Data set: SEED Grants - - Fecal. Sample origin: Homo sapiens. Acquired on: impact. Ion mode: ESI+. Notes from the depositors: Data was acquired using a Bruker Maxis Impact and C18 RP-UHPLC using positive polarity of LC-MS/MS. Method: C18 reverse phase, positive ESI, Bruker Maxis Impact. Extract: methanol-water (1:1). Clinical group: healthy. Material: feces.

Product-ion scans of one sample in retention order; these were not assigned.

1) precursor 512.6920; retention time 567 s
mz,intensity
90.979,47
158.969,52
203.118,64
337.107,52
512.688,999

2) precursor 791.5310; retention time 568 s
mz,intensity
365.149,37
756.535,119
757.035,77
757.540,999
758.043,929
758.545,481
759.047,157
759.545,33
788.890,50
789.230,45
789.560,46

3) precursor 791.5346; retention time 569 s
mz,intensity
756.531,183
757.033,115
757.541,999
758.043,823
758.542,465
759.044,168
759.542,38
787.566,33
788.076,42
788.891,42
789.229,81
789.558,71

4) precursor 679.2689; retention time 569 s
mz,intensity
337.114,548
338.118,118
365.146,999
366.149,244
676.464,38
676.976,33
677.482,109

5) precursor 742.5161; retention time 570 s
mz,intensity
87.047,27
99.083,8
101.060,9
117.095,16
175.136,11
186.130,8
215.152,9
226.957,12
233.179,9
331.221,7
387.243,8
389.260,22
445.289,11
447.299,12
505.355,18
563.393,23
621.441,13
679.488,18
680.480,7
719.517,34
720.012,13
720.513,7
725.519,39
725.855,22
726.187,8
737.527,7
738.525,7
739.021,8
739.523,11
739.578,15
740.198,11
740.513,13
740.587,11
740.870,7
742.517,999

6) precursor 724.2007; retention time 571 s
mz,intensity
117.094,38
157.109,39
313.207,48
389.262,49
409.281,52
438.299,51
438.802,39
447.308,49
467.321,61
496.342,52
505.340,36
525.368,83
525.866,55
554.393,50
563.390,53
583.406,58
621.440,60
679.481,81
720.505,572
721.003,999
721.506,482
722.006,155
722.500,81
722.549,44

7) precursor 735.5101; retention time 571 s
mz,intensity
87.047,62
99.083,44
117.095,74
157.128,37
175.141,84
176.142,34
226.958,85
371.253,36
380.257,85
389.266,67
409.279,85
409.788,46
417.258,47
438.301,86
447.305,71
467.317,110
467.825,50
475.298,38
496.342,111
505.350,50
525.363,38
525.869,73
563.393,91
583.409,35
621.435,90
679.479,125
690.993,48
732.499,66
732.765,35
733.262,36
733.518,56
735.510,999

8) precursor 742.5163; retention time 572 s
mz,intensity
115.079,8
117.093,8
226.956,7
389.257,8
445.287,6
447.307,7
505.345,9
563.394,6
621.439,6
679.474,6
719.513,27
720.015,27
720.523,5
725.513,24
725.853,19
726.182,6
737.523,9
738.531,6
739.528,10
739.594,6
740.207,5
740.524,11
742.516,999

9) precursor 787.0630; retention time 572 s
mz,intensity
186.130,7
389.261,7
447.303,11
505.345,7
563.392,10
737.523,7
756.532,15
757.028,14
757.540,36
758.038,20
783.549,8
783.905,8
784.039,6
784.224,8
784.293,8
784.542,14
785.547,19
787.064,999

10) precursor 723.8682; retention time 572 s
mz,intensity
157.107,95
186.126,66
313.208,81
380.256,81
389.262,108
409.280,214
409.782,78
438.300,134
447.309,109
467.322,128
467.828,116
496.344,109
505.349,91
525.368,68
554.388,115
679.482,99
720.411,69
720.503,999
721.003,982
721.511,485
721.763,73
722.010,210
722.255,65

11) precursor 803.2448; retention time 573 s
mz,intensity
99.083,21
117.095,52
157.107,30
157.129,23
175.139,43
186.130,37
226.957,27
233.185,23
331.219,24
389.264,51
447.312,35
467.323,30
467.824,17
496.352,18
496.834,16
503.345,17
505.351,20
554.392,17
563.393,45
621.446,33
679.484,28
737.511,24
742.520,19
784.526,19
795.562,38
800.542,39
800.608,16
801.043,18
801.549,51
801.622,29
803.244,999

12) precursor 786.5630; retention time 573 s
mz,intensity
117.095,6
175.138,5
389.262,7
447.306,8
505.349,7
563.389,7
621.434,6
679.479,6
757.535,7
784.546,7
786.562,999

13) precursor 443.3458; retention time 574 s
mz,intensity
233.087,96
441.330,87
443.347,999

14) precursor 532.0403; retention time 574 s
mz,intensity
90.980,52
158.966,73
226.956,47
337.121,43
529.381,79
532.038,999

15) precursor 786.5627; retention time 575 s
mz,intensity
117.095,5
389.261,5
447.305,8
505.349,7
563.391,6
621.432,5
679.478,5
786.563,999

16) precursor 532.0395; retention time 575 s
mz,intensity
158.969,50
226.957,41
300.891,30
529.387,36
530.381,46
532.038,999

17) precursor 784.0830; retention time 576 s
mz,intensity
115.077,205
117.094,902
157.107,281
157.128,323
175.138,361
186.130,604
215.151,224
233.182,291
331.219,240
365.147,294
389.264,881
447.304,999
448.312,309
505.348,944
506.348,214
563.392,985
564.398,186
621.434,945
622.444,235
679.479,671
680.482,292
725.519,211
737.519,450
738.526,255
781.545,239

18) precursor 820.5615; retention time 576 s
mz,intensity
785.554,33
786.563,999
787.063,896
787.567,480
788.068,173
802.912,37

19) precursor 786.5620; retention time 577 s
mz,intensity
447.305,7
505.350,6
563.395,6
621.432,6
679.477,5
786.562,999

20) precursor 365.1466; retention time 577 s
mz,intensity
90.979,390
105.036,32
158.968,254
184.894,37
226.955,94
243.103,49
363.225,52
365.146,999

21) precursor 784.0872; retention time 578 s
mz,intensity
115.079,223
117.094,590
157.109,392
157.126,388
175.138,477
186.129,375
215.154,261
233.183,349
313.209,266
331.219,263
371.254,196
389.261,546
445.291,199
447.305,842
448.306,185
505.347,999
506.353,208
563.391,807
564.395,279
621.434,740
622.438,262
679.480,705
680.477,233
737.520,608
738.525,230

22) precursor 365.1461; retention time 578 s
mz,intensity
90.978,295
158.968,215
161.023,30
184.894,42
226.957,55
243.105,45
300.892,33
363.222,34
365.146,999

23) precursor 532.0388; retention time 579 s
mz,intensity
90.978,12
158.969,26
226.957,12
389.258,11
529.385,16
529.828,12
530.026,13
530.378,17
532.039,999

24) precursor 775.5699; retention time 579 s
mz,intensity
99.083,51
115.079,151
117.094,224
157.108,93
157.130,79
175.138,170
186.129,76
215.151,54
226.958,53
233.179,97
313.204,110
331.217,106
371.253,55
387.245,44
389.261,284
390.268,58
445.290,55
447.305,323
448.309,55
505.347,256
506.350,56
563.391,237
564.394,82
621.435,192
622.435,54
679.480,148
680.483,76
737.524,155
771.540,286
771.871,65
772.039,999
772.539,685
773.041,261
773.283,91
773.541,112
774.051,53

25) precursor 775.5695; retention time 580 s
mz,intensity
115.079,34
117.094,103
157.108,30
175.138,84
186.130,31
226.958,42
233.182,54
331.219,50
387.247,34
389.262,132
390.259,32
447.305,112
448.307,33
505.348,117
506.351,48
563.391,121
564.395,34
621.435,79
679.480,85
737.521,76
771.536,244
772.039,999
772.542,599
773.039,284
773.290,51
773.541,133
774.050,39

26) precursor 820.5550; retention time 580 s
mz,intensity
785.556,90
786.053,80
786.562,999
787.063,830
787.563,489
788.069,168
788.565,42

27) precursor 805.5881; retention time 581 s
mz,intensity
115.078,34
117.094,100
157.108,56
157.123,38
175.139,95
186.129,85
233.181,45
313.208,46
331.217,40
389.260,144
447.304,132
505.350,122
563.392,89
564.397,39
621.433,80
622.437,34
679.478,65
737.522,55
771.542,65
772.039,80
772.540,64
795.563,47
802.568,42
802.909,695
803.242,999
803.577,763
803.911,435

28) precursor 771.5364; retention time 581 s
mz,intensity
87.044,13
115.077,10
117.094,20
157.109,10
158.968,16
175.137,19
186.129,14
226.957,60
233.180,11
331.221,10
362.943,11
389.263,48
447.302,34
505.350,36
506.350,11
561.376,11
563.392,23
564.395,12
621.435,31
622.439,11
679.477,27
725.521,38
725.856,40
726.538,10
737.519,17
745.211,10
748.537,12
749.039,15
768.531,10
768.868,20
769.208,27
769.456,40
769.545,27
769.874,10
769.949,41
771.538,999

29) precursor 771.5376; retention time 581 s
mz,intensity
115.079,8
117.094,24
157.107,11
157.128,12
158.970,10
175.137,8
226.957,55
313.207,8
331.221,11
362.937,16
389.260,17
445.290,8
447.308,24
505.350,27
563.392,27
621.433,15
679.473,20
680.483,9
725.522,28
725.849,24
726.185,20
726.523,10
737.519,16
745.523,9
748.534,14
749.038,13
749.535,9
768.879,10
769.213,12
769.452,35
769.539,22
769.784,8
769.948,23
770.034,13
771.538,999

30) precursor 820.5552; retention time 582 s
mz,intensity
785.550,123
786.056,96
786.561,999
787.062,900
787.565,491
788.068,159
788.566,36
802.911,33
803.240,43
816.586,73
817.085,111
817.587,48

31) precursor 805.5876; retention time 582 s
mz,intensity
117.094,62
157.110,35
175.137,56
186.129,36
389.260,70
447.303,79
505.346,46
563.392,44
621.431,35
679.477,42
737.519,31
771.538,127
772.036,128
772.541,57
802.908,679
803.242,999
803.577,697
803.913,362

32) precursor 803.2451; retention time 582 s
mz,intensity
81.033,23
115.079,29
117.093,79
157.108,41
157.127,37
175.138,52
186.129,44
215.153,19
226.957,22
233.180,36
331.217,23
389.262,94
390.269,18
447.305,77
448.310,20
505.349,65
506.345,19
525.370,19
563.388,76
564.392,26
621.433,45
622.436,26
679.476,60
680.485,25
737.524,46
771.538,151
772.037,159
772.540,75
773.045,27
784.304,23
795.565,35
796.562,17
800.537,17
801.543,23
801.633,23
803.243,999

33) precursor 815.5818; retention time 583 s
mz,intensity
117.094,18
186.129,7
226.957,7
371.250,7
389.259,8
447.306,7
505.348,7
563.388,10
621.441,7
785.552,36
786.056,24
786.560,205
787.063,123
787.568,28
795.297,7
795.544,9
812.570,10
813.327,7
813.484,16
813.565,16
813.799,7
813.982,18
814.071,8
815.584,999

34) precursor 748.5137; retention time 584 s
mz,intensity
158.971,32
226.958,30
337.116,37
725.519,999
725.711,32
725.854,872
726.114,37
726.186,606
726.523,354
726.854,78
727.192,47
727.536,32
744.867,416
745.197,513
745.283,36
745.534,337
745.868,169
746.207,125
746.532,59
748.519,64

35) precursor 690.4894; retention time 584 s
mz,intensity
90.979,40
158.968,57
216.932,55
218.925,33
226.957,154
639.794,33
687.154,32
687.492,49
687.871,37
688.479,71
688.560,45
688.969,42
690.489,999

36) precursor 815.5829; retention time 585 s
mz,intensity
117.095,6
175.135,7
389.261,7
447.304,7
505.348,8
563.386,6
621.438,6
679.478,8
785.558,5
786.563,27
787.068,15
795.562,6
813.559,5
815.583,999

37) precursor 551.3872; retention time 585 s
mz,intensity
184.896,22
216.930,30
226.962,29
233.086,41
322.876,27
337.115,93
338.118,68
548.408,27
551.387,999

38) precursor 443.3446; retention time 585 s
mz,intensity
233.087,51
315.108,81
389.182,93
441.328,99
443.346,999

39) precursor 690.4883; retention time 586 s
mz,intensity
158.970,35
216.927,45
226.959,64
352.910,21
669.449,17
687.497,22
690.492,999

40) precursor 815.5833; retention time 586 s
mz,intensity
389.261,6
447.305,7
505.348,6
563.390,9
621.433,7
679.475,6
815.583,999
